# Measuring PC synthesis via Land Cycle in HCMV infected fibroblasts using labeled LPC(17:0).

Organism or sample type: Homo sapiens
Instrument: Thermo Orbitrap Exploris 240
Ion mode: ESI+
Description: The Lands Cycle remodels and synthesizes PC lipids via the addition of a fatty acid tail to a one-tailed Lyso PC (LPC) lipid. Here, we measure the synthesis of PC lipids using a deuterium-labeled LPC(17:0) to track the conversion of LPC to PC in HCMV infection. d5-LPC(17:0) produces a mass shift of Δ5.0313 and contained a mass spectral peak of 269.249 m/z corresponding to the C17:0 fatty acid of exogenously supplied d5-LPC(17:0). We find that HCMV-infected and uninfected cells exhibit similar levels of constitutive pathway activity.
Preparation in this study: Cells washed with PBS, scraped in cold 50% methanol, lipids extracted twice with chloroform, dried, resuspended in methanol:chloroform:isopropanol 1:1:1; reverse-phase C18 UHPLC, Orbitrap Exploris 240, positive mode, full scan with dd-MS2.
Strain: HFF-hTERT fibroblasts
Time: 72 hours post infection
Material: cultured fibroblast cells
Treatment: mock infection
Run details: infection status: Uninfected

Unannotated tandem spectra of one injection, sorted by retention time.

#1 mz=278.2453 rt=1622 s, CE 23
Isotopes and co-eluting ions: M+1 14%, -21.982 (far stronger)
[278.245,100%]
[254.142,4%]
[253.237,4%]
[149.024,8%]

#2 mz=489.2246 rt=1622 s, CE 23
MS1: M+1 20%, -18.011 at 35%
[489.225,100%]
[418.998,3%]
[306.241,2%]
[239.882,2%]
[213.161,2%]
[202.089,4%]
[114.124,2%]

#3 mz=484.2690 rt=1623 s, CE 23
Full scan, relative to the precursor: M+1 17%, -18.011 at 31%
[484.275,100%]
[471.231,15%]
[467.358,18%]
[318.171,14%]
[232.839,15%]
[133.086,19%]
[89.060,22%]

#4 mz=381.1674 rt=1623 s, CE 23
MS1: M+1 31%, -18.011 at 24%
[381.167,100%]
[362.888,2%]
[186.779,2%]
[89.979,2%]
[55.032,2%]

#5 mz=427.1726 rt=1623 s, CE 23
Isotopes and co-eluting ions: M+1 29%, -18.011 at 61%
[427.173,100%]
[354.116,5%]
[292.306,5%]
[215.974,4%]
[202.066,8%]

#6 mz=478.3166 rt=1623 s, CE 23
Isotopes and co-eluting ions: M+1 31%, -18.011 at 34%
[255.170,100%]
[211.037,93%]
[160.141,90%]
[77.946,91%]
[73.910,99%]
[64.992,86%]

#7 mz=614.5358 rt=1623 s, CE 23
[505.976,63%]
[415.256,77%]
[409.503,53%]
[407.672,51%]
[358.070,59%]
[357.068,72%]
[248.800,63%]
[161.094,48%]
[133.086,100%]

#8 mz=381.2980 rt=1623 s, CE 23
[381.298,100%]
[323.098,7%]
[299.671,6%]
[160.064,6%]
[87.033,5%]
[86.060,6%]

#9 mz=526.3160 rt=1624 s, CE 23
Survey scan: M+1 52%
[508.456,53%]
[441.224,52%]
[364.143,60%]
[327.202,100%]
[167.938,43%]
[84.864,47%]

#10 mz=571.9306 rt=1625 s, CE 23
[555.411,100%]
[546.299,33%]
[510.013,33%]
[447.400,40%]
[203.029,34%]
[133.086,81%]

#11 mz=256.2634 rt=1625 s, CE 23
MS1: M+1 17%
[256.263,100%]

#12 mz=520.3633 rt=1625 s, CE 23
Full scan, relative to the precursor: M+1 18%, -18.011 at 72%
[450.100,59%]
[439.848,66%]
[384.175,53%]
[369.884,71%]
[202.066,100%]
[173.918,52%]
[139.825,55%]
[107.137,58%]
[95.884,55%]

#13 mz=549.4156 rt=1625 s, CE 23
[465.914,100%]
[242.376,80%]
[193.985,85%]
[188.498,89%]
[174.321,81%]
[132.485,80%]

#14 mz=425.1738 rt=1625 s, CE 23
[425.174,100%]
[155.143,11%]
[103.058,8%]

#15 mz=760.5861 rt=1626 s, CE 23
[760.584,23%]
[505.105,29%]
[504.107,14%]
[503.107,16%]
[431.086,29%]
[430.089,15%]
[429.089,21%]
[417.035,29%]
[416.037,13%]
[359.029,21%]
[357.067,19%]
[355.071,13%]
[301.059,30%]
[300.063,26%]
[299.062,55%]
[281.052,21%]
[221.084,13%]
[184.073,100%]

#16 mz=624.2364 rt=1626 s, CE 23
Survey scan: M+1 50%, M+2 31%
[605.993,45%]
[526.481,51%]
[436.429,47%]
[400.021,48%]
[398.831,48%]
[369.121,100%]
[333.107,45%]
[298.787,52%]
[295.103,65%]
[291.991,46%]
[232.076,51%]
[221.084,59%]
[130.902,42%]
[72.886,44%]
[70.938,44%]

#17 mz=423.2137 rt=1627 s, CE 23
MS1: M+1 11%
[423.214,100%]
[380.219,2%]
[230.242,2%]
[225.079,2%]
[152.999,2%]
[143.037,2%]
[133.086,3%]
[89.059,2%]
[50.068,2%]

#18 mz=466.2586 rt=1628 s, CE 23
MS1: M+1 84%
[202.089,100%]
[75.994,57%]
[68.011,47%]
[54.024,50%]

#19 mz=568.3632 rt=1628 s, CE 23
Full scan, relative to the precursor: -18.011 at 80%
[489.325,100%]
[297.816,94%]
[275.023,100%]
[182.081,86%]
[121.844,79%]
[61.000,93%]

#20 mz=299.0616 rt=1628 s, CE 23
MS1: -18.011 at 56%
[299.062,98%]
[225.127,100%]
[197.141,28%]
[128.903,33%]

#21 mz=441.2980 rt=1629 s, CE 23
[441.296,100%]
[383.144,9%]
[226.863,7%]
[196.860,7%]
[157.892,7%]
[96.044,8%]
[66.900,6%]

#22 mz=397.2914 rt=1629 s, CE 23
[397.292,100%]
[380.348,25%]
[208.075,26%]
[155.143,49%]
[127.112,33%]
[99.081,26%]
[81.070,72%]
[68.092,27%]
[57.070,31%]

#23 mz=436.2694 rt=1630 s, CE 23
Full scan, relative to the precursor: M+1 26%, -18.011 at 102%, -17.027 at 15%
[391.868,52%]
[306.754,53%]
[268.867,51%]
[202.089,100%]
[161.163,51%]
[117.113,60%]

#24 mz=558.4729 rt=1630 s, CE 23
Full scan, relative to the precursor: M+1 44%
[420.023,74%]
[279.114,81%]
[83.056,68%]
[81.882,100%]
[64.942,74%]

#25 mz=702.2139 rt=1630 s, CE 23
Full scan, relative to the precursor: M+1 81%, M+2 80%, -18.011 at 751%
[599.234,48%]
[571.027,48%]
[565.582,50%]
[459.068,46%]
[373.282,51%]
[202.089,100%]
[105.915,44%]

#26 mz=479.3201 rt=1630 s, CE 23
[237.978,53%]
[202.089,100%]
[148.117,55%]
[128.030,57%]
[88.978,52%]
[84.879,53%]

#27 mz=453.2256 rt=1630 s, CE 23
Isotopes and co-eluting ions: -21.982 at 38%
[453.225,100%]
[426.322,8%]
[411.168,8%]
[261.861,8%]
[260.252,9%]
[242.268,8%]
[183.935,7%]
[155.178,7%]
[67.009,8%]
[60.907,8%]

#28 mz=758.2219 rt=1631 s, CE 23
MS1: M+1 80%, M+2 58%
[758.222,8%]
[503.108,51%]
[429.088,57%]
[415.036,39%]
[369.123,5%]
[359.029,40%]
[355.070,46%]
[341.020,7%]
[299.062,100%]
[295.103,10%]
[281.051,31%]
[239.095,20%]
[225.043,7%]
[221.085,16%]
[202.089,5%]
[184.073,24%]
[167.056,8%]
[149.045,11%]

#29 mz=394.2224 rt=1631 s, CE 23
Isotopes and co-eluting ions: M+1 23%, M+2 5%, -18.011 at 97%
[270.338,65%]
[259.940,70%]
[244.207,63%]
[202.066,100%]
[175.024,59%]
[174.222,56%]

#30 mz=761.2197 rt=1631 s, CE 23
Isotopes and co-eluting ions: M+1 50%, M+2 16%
[668.580,6%]
[506.108,11%]
[432.087,8%]
[431.087,16%]
[417.039,6%]
[362.028,6%]
[360.028,7%]
[359.029,8%]
[358.068,7%]
[356.073,6%]
[301.060,12%]
[300.063,11%]
[299.061,10%]
[281.052,7%]
[202.089,10%]
[185.077,6%]
[184.073,100%]
[109.048,6%]
